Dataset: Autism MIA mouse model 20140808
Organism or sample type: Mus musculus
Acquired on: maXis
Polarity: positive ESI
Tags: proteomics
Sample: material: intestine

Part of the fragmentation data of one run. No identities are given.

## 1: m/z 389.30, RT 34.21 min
-----
m=161.96 h=490
m=167.04 h=455
m=180.95 h=419
m=201.09 h=428
m=248.15 h=571
m=269.11 h=482
m=311.61 h=446
m=348.14 h=419
m=350.61 h=428
m=371.26 h=820
m=380.27 h=999
m=380.88 h=428
m=384.64 h=473
m=386.39 h=571
-----

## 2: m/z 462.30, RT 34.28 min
-----
m=96.64 h=504
m=126.02 h=466
m=131.52 h=495
m=135.12 h=476
m=137.05 h=428
m=189.49 h=619
m=287.15 h=495
m=296.17 h=552
m=339.28 h=514
m=382.23 h=466
m=390.31 h=476
m=403.31 h=504
m=444.27 h=447
m=462.29 h=999
-----

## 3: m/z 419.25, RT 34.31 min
-----
m=87.76 h=464
m=125.00 h=500
m=147.54 h=410
m=180.96 h=410
m=270.16 h=464
m=280.65 h=437
m=305.13 h=428
m=339.21 h=392
m=366.07 h=428
m=371.27 h=999
m=371.77 h=455
m=375.27 h=437
m=399.77 h=401
m=410.15 h=482
-----

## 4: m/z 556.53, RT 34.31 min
-----
m=264.27 h=678
m=329.20 h=528
m=332.64 h=620
m=384.63 h=620
m=395.27 h=689
m=415.76 h=655
m=427.58 h=586
m=499.23 h=528
m=506.50 h=586
m=537.51 h=987
m=539.52 h=597
m=539.52 h=781
m=548.91 h=574
m=556.52 h=999
-----

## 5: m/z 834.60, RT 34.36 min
-----
m=146.98 h=409
m=148.00 h=285
m=184.07 h=728
m=199.12 h=226
m=459.34 h=261
m=525.28 h=266
m=544.34 h=999
m=545.33 h=305
m=651.54 h=305
m=673.47 h=226
m=741.16 h=246
m=832.58 h=221
m=834.51 h=551
m=834.60 h=738
-----

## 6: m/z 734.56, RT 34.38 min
-----
m=58.45 h=102
m=166.10 h=106
m=174.04 h=130
m=184.07 h=999
m=216.06 h=116
m=311.26 h=118
m=339.29 h=282
m=522.35 h=176
m=544.33 h=104
m=598.49 h=106
m=731.59 h=141
m=732.56 h=171
m=732.61 h=303
m=734.56 h=287
-----

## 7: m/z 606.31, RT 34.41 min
-----
m=47.29 h=305
m=104.11 h=551
m=155.01 h=298
m=184.08 h=396
m=245.00 h=363
m=339.23 h=681
m=357.10 h=376
m=446.24 h=305
m=475.20 h=584
m=476.22 h=311
m=501.24 h=331
m=505.27 h=331
m=560.30 h=409
m=606.30 h=999
-----

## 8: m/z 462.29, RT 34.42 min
-----
m=137.05 h=127
m=158.98 h=153
m=163.00 h=110
m=176.99 h=217
m=179.01 h=110
m=222.15 h=117
m=242.14 h=117
m=266.27 h=122
m=392.70 h=122
m=417.23 h=999
m=417.28 h=288
m=418.30 h=117
m=459.81 h=122
m=460.28 h=535
-----

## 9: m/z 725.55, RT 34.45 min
-----
m=184.08 h=881
m=237.16 h=382
m=280.28 h=329
m=313.19 h=347
m=361.27 h=805
m=362.27 h=400
m=364.26 h=687
m=442.26 h=335
m=542.49 h=676
m=543.50 h=411
m=583.50 h=505
m=642.37 h=335
m=722.43 h=364
m=725.55 h=999
-----

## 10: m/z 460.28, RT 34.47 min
-----
m=119.27 h=128
m=158.54 h=123
m=172.96 h=126
m=177.00 h=242
m=195.00 h=130
m=225.50 h=126
m=262.43 h=158
m=306.28 h=196
m=399.23 h=196
m=412.76 h=121
m=417.24 h=999
m=418.24 h=263
m=443.95 h=133
m=460.28 h=708
-----

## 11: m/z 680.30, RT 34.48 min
-----
m=147.00 h=423
m=155.00 h=461
m=184.08 h=407
m=268.17 h=400
m=381.15 h=384
m=413.83 h=400
m=487.75 h=446
m=522.35 h=530
m=523.35 h=661
m=544.34 h=999
m=545.35 h=446
m=545.45 h=407
m=607.01 h=438
m=677.48 h=438
-----

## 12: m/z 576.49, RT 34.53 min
-----
m=155.01 h=281
m=197.14 h=337
m=201.10 h=275
m=223.55 h=306
m=262.24 h=306
m=299.16 h=319
m=339.21 h=306
m=412.77 h=356
m=421.79 h=325
m=553.33 h=281
m=557.81 h=331
m=574.50 h=300
m=576.38 h=287
m=576.49 h=999
-----

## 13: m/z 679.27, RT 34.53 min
-----
m=64.09 h=341
m=146.98 h=312
m=283.02 h=294
m=309.12 h=606
m=319.45 h=329
m=381.14 h=399
m=413.76 h=433
m=522.34 h=370
m=536.45 h=312
m=542.94 h=347
m=544.34 h=531
m=544.35 h=427
m=545.33 h=323
m=679.26 h=999
-----

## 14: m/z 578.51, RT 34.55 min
-----
m=104.11 h=377
m=184.07 h=651
m=197.05 h=422
m=314.10 h=392
m=380.36 h=370
m=466.82 h=392
m=504.32 h=385
m=522.25 h=340
m=525.73 h=370
m=540.20 h=363
m=558.25 h=377
m=562.45 h=407
m=576.49 h=999
m=578.52 h=584
-----

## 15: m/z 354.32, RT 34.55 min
-----
m=125.03 h=152
m=145.21 h=154
m=184.07 h=999
m=184.12 h=157
m=185.07 h=180
m=215.66 h=154
m=215.82 h=167
m=256.26 h=199
m=258.63 h=139
m=264.27 h=763
m=265.27 h=144
m=331.30 h=251
m=332.68 h=146
m=350.25 h=152
-----

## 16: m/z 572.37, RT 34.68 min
-----
m=104.11 h=278
m=105.12 h=195
m=119.09 h=157
m=146.98 h=278
m=184.07 h=768
m=209.42 h=168
m=212.14 h=165
m=228.99 h=183
m=313.28 h=198
m=327.21 h=154
m=504.24 h=157
m=570.01 h=157
m=570.35 h=216
m=572.37 h=999
-----

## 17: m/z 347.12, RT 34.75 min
-----
m=95.09 h=352
m=195.97 h=260
m=203.10 h=310
m=207.03 h=373
m=215.15 h=310
m=218.06 h=317
m=222.94 h=387
m=240.24 h=295
m=247.79 h=302
m=309.22 h=373
m=315.63 h=429
m=322.77 h=338
m=326.61 h=302
m=347.12 h=999
-----

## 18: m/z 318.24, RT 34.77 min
-----
m=66.75 h=366
m=146.41 h=490
m=179.36 h=428
m=200.47 h=392
m=245.41 h=410
m=252.88 h=330
m=258.91 h=526
m=267.68 h=348
m=272.91 h=490
m=313.21 h=357
m=316.18 h=526
m=316.22 h=580
m=316.33 h=490
m=318.25 h=999
-----

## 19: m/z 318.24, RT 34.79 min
-----
m=132.96 h=333
m=179.98 h=439
m=192.95 h=354
m=223.13 h=361
m=225.10 h=319
m=231.59 h=446
m=260.79 h=340
m=281.75 h=517
m=309.67 h=453
m=316.05 h=340
m=316.18 h=347
m=316.24 h=354
m=316.27 h=404
m=318.24 h=999
-----

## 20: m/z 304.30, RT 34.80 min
-----
m=45.62 h=198
m=115.95 h=384
m=121.10 h=226
m=136.93 h=254
m=169.09 h=260
m=177.10 h=237
m=211.97 h=215
m=212.24 h=226
m=217.92 h=231
m=282.63 h=288
m=291.63 h=260
m=292.67 h=231
m=296.67 h=209
m=304.30 h=999
-----

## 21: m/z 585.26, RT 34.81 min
-----
m=211.09 h=197
m=229.19 h=205
m=241.12 h=201
m=271.15 h=280
m=284.13 h=194
m=292.91 h=190
m=299.14 h=999
m=300.15 h=288
m=301.17 h=201
m=311.07 h=213
m=449.07 h=209
m=548.32 h=194
m=583.38 h=194
m=583.40 h=229
-----

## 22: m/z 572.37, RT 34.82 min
-----
m=58.83 h=320
m=104.11 h=666
m=105.12 h=352
m=113.14 h=346
m=146.98 h=640
m=175.15 h=391
m=181.11 h=333
m=184.08 h=999
m=313.27 h=525
m=314.29 h=410
m=350.17 h=333
m=458.66 h=333
m=570.37 h=589
m=572.37 h=659
-----

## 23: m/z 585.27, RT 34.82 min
-----
m=155.00 h=178
m=205.05 h=195
m=240.15 h=203
m=250.97 h=174
m=270.00 h=182
m=297.12 h=216
m=299.14 h=999
m=300.14 h=199
m=300.20 h=275
m=319.14 h=178
m=426.80 h=284
m=519.28 h=203
m=525.17 h=195
m=582.40 h=190
-----

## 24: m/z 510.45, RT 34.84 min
-----
m=158.18 h=485
m=184.08 h=999
m=252.26 h=455
m=263.33 h=465
m=264.26 h=435
m=264.31 h=435
m=265.26 h=811
m=339.28 h=485
m=365.32 h=613
m=371.25 h=465
m=371.77 h=959
m=380.28 h=930
m=510.36 h=781
m=510.45 h=742
-----

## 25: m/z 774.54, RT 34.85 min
-----
m=117.98 h=429
m=145.10 h=355
m=184.07 h=784
m=318.24 h=392
m=385.27 h=562
m=392.33 h=392
m=489.26 h=348
m=507.26 h=348
m=572.49 h=363
m=635.51 h=407
m=772.53 h=651
m=772.59 h=999
m=774.52 h=355
m=774.57 h=599
-----

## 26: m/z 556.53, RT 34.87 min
-----
m=126.02 h=538
m=155.00 h=500
m=184.08 h=476
m=252.27 h=461
m=264.27 h=768
m=265.27 h=761
m=282.27 h=530
m=391.76 h=430
m=518.49 h=453
m=536.52 h=476
m=537.50 h=638
m=538.52 h=522
m=539.53 h=515
m=556.53 h=999
-----

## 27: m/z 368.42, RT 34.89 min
-----
m=51.62 h=60
m=61.43 h=75
m=124.99 h=66
m=184.08 h=162
m=216.05 h=66
m=228.32 h=83
m=264.26 h=73
m=264.28 h=73
m=265.27 h=61
m=266.17 h=79
m=335.21 h=73
m=341.18 h=66
m=355.51 h=63
m=368.43 h=999
-----

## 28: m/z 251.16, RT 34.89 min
-----
m=136.67 h=47
m=140.94 h=385
m=179.09 h=212
m=184.50 h=433
m=185.03 h=370
m=187.62 h=157
m=198.92 h=244
m=206.03 h=244
m=228.42 h=378
m=234.94 h=834
m=249.18 h=134
m=251.16 h=999
m=251.20 h=322
m=251.25 h=205
-----

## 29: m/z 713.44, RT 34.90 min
-----
m=151.15 h=192
m=184.05 h=181
m=184.08 h=296
m=206.16 h=211
m=240.25 h=204
m=264.26 h=549
m=536.50 h=377
m=575.51 h=227
m=576.49 h=204
m=698.56 h=442
m=699.55 h=446
m=700.58 h=204
m=702.95 h=184
m=713.44 h=999
-----

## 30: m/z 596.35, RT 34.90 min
-----
m=101.06 h=455
m=133.09 h=490
m=158.08 h=392
m=314.27 h=464
m=526.25 h=500
m=526.32 h=366
m=542.33 h=999
m=543.32 h=616
m=593.54 h=366
m=594.36 h=705
m=594.53 h=508
m=596.27 h=392
m=596.31 h=455
m=596.36 h=473
-----

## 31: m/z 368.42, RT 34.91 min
-----
m=157.77 h=77
m=184.08 h=83
m=185.07 h=75
m=264.27 h=198
m=273.11 h=78
m=284.07 h=86
m=298.66 h=93
m=313.15 h=77
m=334.25 h=77
m=346.18 h=88
m=362.84 h=74
m=368.19 h=77
m=368.30 h=80
m=368.42 h=999
-----

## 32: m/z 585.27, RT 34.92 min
-----
m=46.14 h=144
m=97.06 h=130
m=151.08 h=121
m=173.10 h=132
m=198.97 h=157
m=226.95 h=144
m=255.13 h=124
m=282.10 h=132
m=299.14 h=999
m=300.14 h=356
m=301.14 h=127
m=496.52 h=144
m=500.27 h=135
m=584.87 h=144
-----

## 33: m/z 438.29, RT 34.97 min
-----
m=125.00 h=403
m=147.12 h=562
m=184.08 h=369
m=252.65 h=520
m=284.30 h=546
m=332.21 h=420
m=339.26 h=445
m=354.84 h=386
m=359.97 h=487
m=380.31 h=420
m=424.33 h=479
m=435.33 h=395
m=438.22 h=588
m=438.29 h=999
-----

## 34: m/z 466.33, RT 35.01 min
-----
m=79.07 h=367
m=80.41 h=460
m=85.49 h=406
m=104.11 h=406
m=136.93 h=390
m=174.90 h=390
m=185.48 h=492
m=210.96 h=382
m=423.28 h=968
m=436.86 h=492
m=454.94 h=375
m=463.30 h=601
m=464.52 h=453
m=466.32 h=999
-----

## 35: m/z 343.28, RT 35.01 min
-----
m=52.55 h=293
m=184.07 h=999
m=189.85 h=280
m=194.95 h=433
m=214.92 h=300
m=259.95 h=300
m=264.27 h=566
m=300.15 h=321
m=328.26 h=440
m=335.14 h=307
m=340.39 h=314
m=343.06 h=314
m=343.17 h=349
m=343.28 h=335
-----

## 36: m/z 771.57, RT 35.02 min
-----
m=73.58 h=243
m=137.13 h=247
m=147.11 h=247
m=167.09 h=247
m=184.07 h=999
m=195.11 h=266
m=331.22 h=228
m=390.28 h=247
m=627.53 h=385
m=756.58 h=238
m=767.55 h=309
m=768.55 h=366
m=769.57 h=257
m=771.51 h=290
-----

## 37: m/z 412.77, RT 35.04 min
-----
m=117.96 h=443
m=121.07 h=478
m=125.00 h=791
m=156.05 h=495
m=257.23 h=452
m=277.86 h=487
m=319.20 h=660
m=321.21 h=999
m=339.22 h=625
m=357.26 h=469
m=371.25 h=999
m=381.77 h=556
m=392.93 h=452
m=393.29 h=608
-----

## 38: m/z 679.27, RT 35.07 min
-----
m=146.00 h=314
m=184.06 h=544
m=309.12 h=800
m=310.13 h=416
m=312.95 h=320
m=316.21 h=333
m=356.89 h=340
m=381.14 h=563
m=536.88 h=423
m=544.35 h=647
m=574.48 h=346
m=679.27 h=999
m=679.39 h=327
m=679.48 h=352
-----

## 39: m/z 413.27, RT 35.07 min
-----
m=138.53 h=441
m=252.14 h=433
m=320.21 h=425
m=321.22 h=999
m=322.21 h=491
m=326.20 h=458
m=337.22 h=558
m=339.22 h=682
m=340.22 h=724
m=371.77 h=516
m=378.76 h=458
m=386.27 h=533
m=411.25 h=441
m=413.28 h=483
-----

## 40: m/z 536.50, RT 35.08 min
-----
m=184.08 h=370
m=196.10 h=322
m=305.26 h=496
m=319.20 h=322
m=371.92 h=322
m=377.13 h=338
m=397.29 h=440
m=400.08 h=338
m=452.15 h=401
m=479.74 h=433
m=533.37 h=999
m=533.42 h=354
m=534.36 h=653
m=536.47 h=692
-----

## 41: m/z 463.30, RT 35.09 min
-----
m=104.89 h=227
m=125.01 h=244
m=237.13 h=267
m=318.84 h=375
m=339.22 h=233
m=391.73 h=255
m=403.31 h=244
m=418.25 h=238
m=421.81 h=380
m=423.28 h=363
m=447.38 h=295
m=448.31 h=272
m=461.79 h=272
m=463.30 h=999
-----

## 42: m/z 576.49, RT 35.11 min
-----
m=63.77 h=258
m=123.12 h=279
m=306.20 h=263
m=314.27 h=328
m=321.23 h=285
m=411.75 h=301
m=411.81 h=274
m=412.77 h=285
m=413.77 h=328
m=488.35 h=311
m=573.33 h=285
m=573.43 h=451
m=574.44 h=392
m=576.49 h=999
-----

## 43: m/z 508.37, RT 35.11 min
-----
m=97.10 h=203
m=123.07 h=185
m=125.02 h=247
m=149.10 h=189
m=150.05 h=185
m=167.98 h=200
m=184.07 h=559
m=264.27 h=363
m=277.66 h=225
m=339.21 h=196
m=365.30 h=207
m=380.77 h=243
m=492.47 h=196
m=508.37 h=999
-----

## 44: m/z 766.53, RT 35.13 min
-----
m=129.07 h=197
m=184.07 h=608
m=339.28 h=207
m=623.50 h=999
m=623.59 h=182
m=624.51 h=297
m=625.52 h=409
m=626.53 h=209
m=627.53 h=189
m=725.60 h=189
m=762.57 h=339
m=762.61 h=187
m=764.52 h=658
m=766.53 h=727
-----

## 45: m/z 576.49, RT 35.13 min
-----
m=123.12 h=360
m=152.03 h=389
m=184.07 h=338
m=314.28 h=360
m=321.22 h=375
m=414.74 h=353
m=414.78 h=441
m=510.52 h=330
m=555.25 h=330
m=570.92 h=345
m=573.44 h=823
m=574.44 h=808
m=576.50 h=999
m=576.57 h=330
-----

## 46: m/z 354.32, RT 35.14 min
-----
m=72.76 h=180
m=80.25 h=190
m=83.76 h=190
m=108.51 h=180
m=184.07 h=999
m=220.93 h=173
m=221.24 h=194
m=232.64 h=194
m=239.24 h=304
m=256.26 h=353
m=264.27 h=477
m=265.27 h=273
m=295.28 h=232
m=349.26 h=169
-----

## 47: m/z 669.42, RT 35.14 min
-----
m=78.95 h=301
m=153.04 h=236
m=233.14 h=246
m=269.03 h=241
m=336.71 h=196
m=359.18 h=191
m=400.23 h=241
m=480.19 h=251
m=601.22 h=266
m=601.74 h=221
m=609.05 h=221
m=639.37 h=301
m=641.35 h=201
m=669.42 h=999
-----

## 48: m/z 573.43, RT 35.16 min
-----
m=149.02 h=721
m=171.13 h=607
m=261.03 h=658
m=313.27 h=822
m=314.27 h=885
m=316.67 h=734
m=412.79 h=645
m=537.45 h=670
m=553.33 h=746
m=555.52 h=658
m=570.63 h=607
m=571.32 h=860
m=571.37 h=645
m=573.44 h=999
-----

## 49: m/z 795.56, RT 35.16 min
-----
m=98.75 h=242
m=135.11 h=364
m=146.98 h=295
m=184.07 h=999
m=650.52 h=332
m=651.50 h=287
m=652.53 h=303
m=655.48 h=242
m=726.56 h=279
m=781.55 h=258
m=784.59 h=291
m=787.64 h=262
m=792.57 h=537
m=793.55 h=381
-----

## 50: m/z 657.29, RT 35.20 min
-----
m=299.14 h=891
m=300.15 h=611
m=308.90 h=188
m=334.83 h=192
m=371.16 h=999
m=372.17 h=232
m=483.38 h=276
m=508.37 h=228
m=569.24 h=208
m=583.27 h=232
m=589.31 h=188
m=591.55 h=188
m=626.83 h=188
m=657.44 h=332
-----

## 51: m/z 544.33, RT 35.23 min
-----
m=107.08 h=282
m=184.07 h=447
m=187.62 h=282
m=200.96 h=276
m=203.19 h=282
m=207.56 h=319
m=207.98 h=276
m=208.01 h=337
m=379.74 h=325
m=394.83 h=337
m=541.43 h=276
m=544.26 h=987
m=544.30 h=368
m=544.33 h=999
-----

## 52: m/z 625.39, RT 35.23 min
-----
m=167.98 h=230
m=184.08 h=175
m=215.10 h=196
m=294.31 h=154
m=339.15 h=179
m=341.29 h=175
m=371.16 h=158
m=439.32 h=154
m=461.22 h=166
m=505.21 h=166
m=511.31 h=158
m=536.85 h=171
m=623.33 h=162
m=625.39 h=999
-----

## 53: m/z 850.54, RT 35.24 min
-----
m=76.74 h=279
m=169.20 h=285
m=184.07 h=999
m=185.07 h=335
m=185.09 h=310
m=242.19 h=292
m=294.94 h=372
m=327.18 h=310
m=577.53 h=341
m=782.57 h=385
m=797.06 h=279
m=797.52 h=292
m=809.98 h=298
m=850.57 h=348
-----

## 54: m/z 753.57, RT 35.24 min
-----
m=119.09 h=170
m=119.61 h=148
m=125.01 h=159
m=173.09 h=148
m=184.08 h=999
m=365.25 h=161
m=571.47 h=161
m=610.54 h=216
m=611.56 h=175
m=725.55 h=216
m=749.56 h=181
m=750.53 h=296
m=751.56 h=318
m=753.57 h=224
-----

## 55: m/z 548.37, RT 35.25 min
-----
m=104.11 h=280
m=164.22 h=193
m=184.07 h=999
m=185.08 h=161
m=311.19 h=155
m=364.28 h=171
m=364.29 h=155
m=545.34 h=293
m=546.27 h=197
m=546.36 h=206
m=548.23 h=151
m=548.29 h=197
m=548.37 h=448
m=548.43 h=164
-----

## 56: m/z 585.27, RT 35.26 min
-----
m=101.71 h=145
m=212.13 h=127
m=225.09 h=142
m=225.21 h=139
m=240.12 h=136
m=248.37 h=142
m=251.13 h=157
m=271.14 h=127
m=274.15 h=165
m=299.14 h=999
m=300.14 h=222
m=442.30 h=145
m=449.76 h=133
m=505.35 h=142
-----

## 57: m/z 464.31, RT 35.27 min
-----
m=97.10 h=120
m=105.31 h=137
m=109.10 h=199
m=292.30 h=875
m=293.31 h=352
m=294.31 h=137
m=296.32 h=133
m=310.31 h=131
m=327.29 h=174
m=390.28 h=174
m=423.29 h=191
m=446.30 h=247
m=448.30 h=122
m=464.31 h=999
-----

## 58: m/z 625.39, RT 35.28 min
-----
m=240.14 h=269
m=282.90 h=240
m=285.97 h=211
m=366.14 h=220
m=423.25 h=245
m=489.15 h=211
m=542.79 h=211
m=556.52 h=240
m=570.40 h=211
m=572.38 h=235
m=576.34 h=215
m=623.28 h=323
m=623.33 h=255
m=625.39 h=999
-----

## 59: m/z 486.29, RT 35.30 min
-----
m=126.10 h=304
m=127.02 h=463
m=130.05 h=319
m=383.17 h=333
m=384.25 h=340
m=421.86 h=326
m=429.24 h=384
m=443.25 h=760
m=445.27 h=463
m=445.87 h=384
m=453.25 h=362
m=471.29 h=304
m=486.29 h=999
m=486.41 h=319
-----

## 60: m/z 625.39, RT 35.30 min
-----
m=101.08 h=333
m=104.11 h=333
m=199.10 h=384
m=206.13 h=311
m=254.25 h=311
m=275.07 h=376
m=286.99 h=355
m=315.21 h=398
m=369.21 h=326
m=485.93 h=319
m=513.21 h=319
m=623.29 h=405
m=623.41 h=405
m=625.39 h=999
-----

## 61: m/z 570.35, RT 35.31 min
-----
m=104.11 h=495
m=155.01 h=460
m=158.96 h=407
m=359.20 h=424
m=366.83 h=460
m=387.30 h=416
m=388.29 h=451
m=411.78 h=999
m=423.29 h=433
m=448.24 h=424
m=466.25 h=495
m=511.27 h=513
m=568.55 h=557
m=570.35 h=663
-----

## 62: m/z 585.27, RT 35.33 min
-----
m=114.74 h=116
m=201.13 h=129
m=222.08 h=119
m=250.96 h=114
m=257.13 h=139
m=264.10 h=124
m=266.11 h=139
m=291.62 h=156
m=299.14 h=999
m=300.15 h=339
m=301.14 h=180
m=410.44 h=136
m=522.84 h=114
m=582.90 h=129
-----

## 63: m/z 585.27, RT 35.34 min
-----
m=184.07 h=99
m=249.93 h=129
m=257.12 h=110
m=257.49 h=101
m=271.15 h=101
m=299.14 h=999
m=300.14 h=173
m=301.14 h=101
m=312.11 h=99
m=325.15 h=117
m=399.77 h=108
m=459.23 h=99
m=554.40 h=110
m=583.26 h=173
-----

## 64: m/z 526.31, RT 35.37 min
-----
m=91.51 h=245
m=104.10 h=409
m=123.12 h=245
m=123.68 h=228
m=264.26 h=267
m=339.29 h=289
m=341.30 h=999
m=342.31 h=276
m=421.27 h=590
m=471.29 h=228
m=485.27 h=237
m=505.28 h=263
m=508.28 h=241
m=526.31 h=331
-----

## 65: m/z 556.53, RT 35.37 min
-----
m=189.07 h=333
m=252.27 h=591
m=264.27 h=746
m=265.28 h=838
m=282.28 h=396
m=415.23 h=368
m=506.48 h=327
m=518.49 h=368
m=519.49 h=373
m=536.50 h=999
m=538.53 h=740
m=544.66 h=350
m=556.53 h=632
m=556.58 h=586
-----

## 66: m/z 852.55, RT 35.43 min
-----
m=181.85 h=528
m=184.08 h=999
m=185.08 h=380
m=290.58 h=380
m=299.86 h=537
m=537.38 h=363
m=649.53 h=363
m=723.52 h=363
m=758.12 h=528
m=784.59 h=669
m=786.50 h=471
m=816.55 h=380
m=850.56 h=570
m=852.56 h=371
-----

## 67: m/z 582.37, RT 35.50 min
-----
m=125.08 h=153
m=167.98 h=173
m=184.07 h=388
m=186.10 h=163
m=223.07 h=159
m=238.12 h=156
m=262.10 h=163
m=299.14 h=999
m=300.13 h=272
m=304.15 h=163
m=579.51 h=239
m=580.35 h=186
m=580.43 h=242
m=582.37 h=531
-----

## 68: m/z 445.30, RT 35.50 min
-----
m=118.92 h=320
m=119.08 h=300
m=125.00 h=326
m=176.11 h=320
m=242.92 h=266
m=270.21 h=333
m=280.97 h=320
m=282.64 h=400
m=301.14 h=260
m=339.23 h=300
m=368.14 h=300
m=382.07 h=266
m=429.77 h=280
m=445.31 h=999
-----

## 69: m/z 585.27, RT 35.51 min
-----
m=81.73 h=105
m=146.39 h=122
m=187.07 h=105
m=245.09 h=124
m=297.13 h=99
m=299.14 h=999
m=300.14 h=383
m=527.39 h=101
m=548.33 h=118
m=582.38 h=271
m=582.45 h=105
m=583.38 h=103
m=585.28 h=107
m=585.45 h=120
-----

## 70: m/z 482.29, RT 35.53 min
-----
m=104.11 h=313
m=176.99 h=359
m=181.15 h=405
m=198.06 h=366
m=213.00 h=359
m=257.15 h=372
m=308.29 h=438
m=341.30 h=320
m=358.16 h=333
m=425.24 h=346
m=443.26 h=999
m=464.28 h=320
m=482.30 h=320
m=482.40 h=346
-----

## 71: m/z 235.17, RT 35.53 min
-----
m=81.44 h=96
m=122.05 h=152
m=132.90 h=93
m=141.74 h=152
m=149.08 h=134
m=166.08 h=93
m=177.13 h=105
m=179.11 h=187
m=180.21 h=137
m=191.18 h=96
m=198.93 h=196
m=211.10 h=123
m=235.13 h=330
m=235.17 h=999
-----

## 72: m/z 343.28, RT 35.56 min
-----
m=58.37 h=285
m=124.72 h=253
m=184.07 h=999
m=244.20 h=291
m=264.27 h=557
m=265.26 h=247
m=265.27 h=360
m=294.71 h=367
m=315.26 h=297
m=323.25 h=285
m=324.58 h=303
m=340.38 h=253
m=343.23 h=291
m=343.29 h=506
-----

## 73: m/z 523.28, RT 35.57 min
-----
m=155.01 h=451
m=184.07 h=654
m=264.25 h=495
m=339.29 h=999
m=339.34 h=548
m=341.30 h=804
m=367.78 h=477
m=421.28 h=637
m=487.27 h=513
m=504.28 h=592
m=505.79 h=504
m=506.30 h=486
m=508.30 h=513
m=523.30 h=583
-----

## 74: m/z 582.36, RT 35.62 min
-----
m=53.00 h=101
m=123.11 h=103
m=184.07 h=184
m=241.14 h=120
m=268.04 h=114
m=280.85 h=116
m=299.14 h=999
m=300.14 h=107
m=579.52 h=141
m=580.29 h=150
m=580.42 h=109
m=580.45 h=199
m=582.36 h=105
m=582.38 h=124
-----

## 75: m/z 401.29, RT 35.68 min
-----
m=176.47 h=358
m=182.12 h=364
m=185.07 h=296
m=198.05 h=358
m=295.20 h=333
m=320.19 h=302
m=321.22 h=999
m=322.21 h=302
m=371.24 h=308
m=378.27 h=321
m=388.77 h=302
m=399.24 h=302
m=401.17 h=308
m=401.29 h=900
-----

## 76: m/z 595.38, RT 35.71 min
-----
m=184.07 h=999
m=226.97 h=211
m=265.01 h=194
m=283.02 h=198
m=331.19 h=220
m=345.18 h=211
m=388.85 h=225
m=399.32 h=347
m=478.32 h=220
m=527.84 h=216
m=528.34 h=198
m=543.36 h=211
m=592.48 h=283
m=595.37 h=252
-----

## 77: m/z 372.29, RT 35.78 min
-----
m=147.12 h=281
m=255.25 h=275
m=267.43 h=257
m=275.17 h=287
m=283.23 h=257
m=306.89 h=245
m=322.11 h=239
m=339.25 h=257
m=352.31 h=293
m=355.27 h=335
m=370.27 h=233
m=372.17 h=233
m=372.29 h=999
m=372.34 h=245
-----

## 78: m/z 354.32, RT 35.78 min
-----
m=69.58 h=103
m=126.01 h=118
m=156.56 h=99
m=184.07 h=999
m=185.08 h=143
m=196.76 h=136
m=256.26 h=121
m=264.27 h=428
m=265.27 h=138
m=313.29 h=103
m=331.31 h=191
m=343.29 h=169
m=354.32 h=132
m=354.41 h=163
-----

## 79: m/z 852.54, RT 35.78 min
-----
m=92.30 h=328
m=146.98 h=377
m=155.02 h=349
m=184.07 h=978
m=208.00 h=328
m=392.77 h=349
m=447.22 h=349
m=465.32 h=342
m=515.36 h=349
m=547.31 h=370
m=570.36 h=363
m=723.48 h=342
m=850.56 h=636
m=852.55 h=999
-----

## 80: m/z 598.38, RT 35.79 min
-----
m=65.35 h=267
m=98.99 h=262
m=169.79 h=218
m=184.07 h=999
m=184.11 h=296
m=247.23 h=209
m=339.29 h=209
m=341.93 h=252
m=365.26 h=247
m=529.19 h=218
m=595.29 h=296
m=595.39 h=485
m=596.36 h=354
m=598.39 h=480
-----

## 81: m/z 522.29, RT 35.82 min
-----
m=63.85 h=446
m=125.00 h=421
m=184.07 h=570
m=270.27 h=462
m=327.09 h=396
m=339.29 h=900
m=340.30 h=595
m=341.31 h=933
m=365.30 h=512
m=421.27 h=999
m=473.76 h=421
m=504.27 h=462
m=522.29 h=636
m=522.35 h=595
-----

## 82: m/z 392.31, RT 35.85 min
-----
m=90.31 h=368
m=162.95 h=431
m=167.03 h=456
m=170.06 h=519
m=184.07 h=408
m=246.63 h=360
m=247.11 h=440
m=352.79 h=360
m=362.19 h=392
m=371.26 h=400
m=372.27 h=408
m=380.29 h=352
m=390.30 h=384
m=392.32 h=999
-----

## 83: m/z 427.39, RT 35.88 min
-----
m=116.72 h=135
m=163.01 h=174
m=211.72 h=135
m=238.89 h=123
m=324.33 h=999
m=325.34 h=147
m=325.37 h=132
m=334.28 h=126
m=360.87 h=174
m=361.85 h=126
m=371.75 h=191
m=380.27 h=129
m=385.19 h=123
m=427.39 h=126
-----

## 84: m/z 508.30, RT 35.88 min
-----
m=264.26 h=518
m=308.15 h=169
m=355.19 h=158
m=355.24 h=198
m=365.30 h=219
m=367.29 h=999
m=368.29 h=291
m=368.53 h=165
m=369.32 h=234
m=474.48 h=169
m=492.48 h=212
m=506.40 h=194
m=508.29 h=165
m=508.39 h=270
-----

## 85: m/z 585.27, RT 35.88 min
-----
m=83.02 h=112
m=117.09 h=119
m=136.09 h=123
m=222.92 h=121
m=257.13 h=112
m=266.11 h=121
m=288.12 h=117
m=299.14 h=999
m=300.14 h=160
m=338.87 h=121
m=415.23 h=114
m=452.81 h=112
m=582.37 h=135
m=582.44 h=151
-----

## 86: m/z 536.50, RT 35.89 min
-----
m=104.10 h=208
m=126.59 h=230
m=132.51 h=234
m=182.22 h=213
m=184.07 h=999
m=186.10 h=247
m=252.65 h=272
m=265.28 h=242
m=506.52 h=217
m=508.49 h=213
m=533.34 h=234
m=533.60 h=264
m=534.33 h=208
m=536.79 h=264
-----

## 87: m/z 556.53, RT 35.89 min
-----
m=178.62 h=158
m=252.27 h=176
m=256.27 h=258
m=260.78 h=193
m=264.27 h=999
m=265.27 h=313
m=496.29 h=205
m=501.28 h=234
m=506.49 h=328
m=518.49 h=434
m=536.50 h=548
m=537.51 h=378
m=538.51 h=340
m=556.52 h=548
-----

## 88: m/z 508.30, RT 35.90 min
-----
m=109.10 h=274
m=155.00 h=257
m=163.14 h=280
m=184.07 h=285
m=253.28 h=320
m=264.28 h=491
m=265.27 h=257
m=291.80 h=274
m=367.28 h=999
m=368.31 h=388
m=488.58 h=285
m=499.42 h=274
m=506.37 h=285
m=508.38 h=485
-----

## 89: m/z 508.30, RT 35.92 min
-----
m=131.05 h=602
m=184.07 h=590
m=236.14 h=636
m=254.24 h=590
m=264.27 h=988
m=337.28 h=647
m=367.29 h=999
m=368.29 h=749
m=370.30 h=488
m=492.53 h=545
m=504.26 h=693
m=504.82 h=522
m=508.30 h=590
m=508.34 h=567
-----

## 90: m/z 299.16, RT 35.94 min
-----
m=76.21 h=218
m=137.42 h=197
m=163.42 h=356
m=178.98 h=218
m=217.82 h=213
m=227.59 h=298
m=234.23 h=234
m=255.14 h=244
m=256.26 h=255
m=271.14 h=266
m=279.15 h=213
m=286.07 h=207
m=299.16 h=999
m=299.20 h=303
-----

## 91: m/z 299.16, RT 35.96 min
-----
m=60.61 h=111
m=83.65 h=140
m=88.26 h=131
m=161.28 h=82
m=174.73 h=149
m=237.13 h=137
m=255.18 h=102
m=256.27 h=117
m=257.22 h=82
m=271.13 h=154
m=283.26 h=154
m=292.52 h=108
m=298.80 h=73
m=299.16 h=999
-----
